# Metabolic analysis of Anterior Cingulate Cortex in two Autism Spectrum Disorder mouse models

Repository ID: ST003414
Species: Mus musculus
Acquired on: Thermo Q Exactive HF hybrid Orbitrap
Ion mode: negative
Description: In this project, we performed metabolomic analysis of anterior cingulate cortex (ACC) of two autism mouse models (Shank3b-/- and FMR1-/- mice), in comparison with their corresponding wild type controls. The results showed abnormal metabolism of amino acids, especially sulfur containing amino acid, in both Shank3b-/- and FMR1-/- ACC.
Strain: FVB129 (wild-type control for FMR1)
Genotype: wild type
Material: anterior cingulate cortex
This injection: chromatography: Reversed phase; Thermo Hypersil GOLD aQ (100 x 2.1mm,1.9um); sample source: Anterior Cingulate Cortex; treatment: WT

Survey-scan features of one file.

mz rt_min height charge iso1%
763.4356 9.77 1.1e5 - -
116.9528 9.78 1.3e5 - -
851.6005 9.78 1.6e5 - -
700.6859 9.79 1.1e5 3 98
822.9105 9.80 1.1e5 - -
763.2626 9.80 1.0e5 - -
187.1344 9.81 2.1e5 - -
116.9054 9.81 1.6e5 - -
235.9067 9.81 1.4e5 - -
851.5629 9.81 1.1e5 - -
115.9242 9.82 2.8e5 - -
229.1451 9.84 2.5e5 - -
115.9161 9.85 1.1e5 - -
115.8980 9.86 2.4e5 - -
116.9071 9.87 1.4e5 - -
241.0548 9.87 1.4e5 - -
115.9445 9.87 2.0e5 - -
116.9526 9.88 1.3e5 - -
116.9320 9.89 1.2e5 - -
302.2344 9.93 1.0e5 - -
236.0391 9.94 1.5e5 - -
115.9432 9.94 2.3e5 - -
115.8997 9.95 1.9e5 - -
115.9253 9.95 1.8e5 - -
235.9121 9.95 1.0e5 - -
236.0425 9.97 1.3e5 - -
115.9161 9.97 1.2e5 - -
173.1188 10.00 2.4e5 - -
115.9238 10.01 1.8e5 - -
116.9324 10.01 1.3e5 - -
297.1351 10.02 1.3e5 - -
235.9080 10.04 1.3e5 - -
199.1344 10.05 1.8e5 - -
115.9163 10.06 1.1e5 - -
115.9164 10.08 1.2e5 - -
228.1611 10.09 1.0e6 1 13
221.0825 10.09 2.6e5 1 19
115.9251 10.10 1.7e5 - -
116.9519 10.11 1.5e5 - -
235.9109 10.12 1.2e5 - -
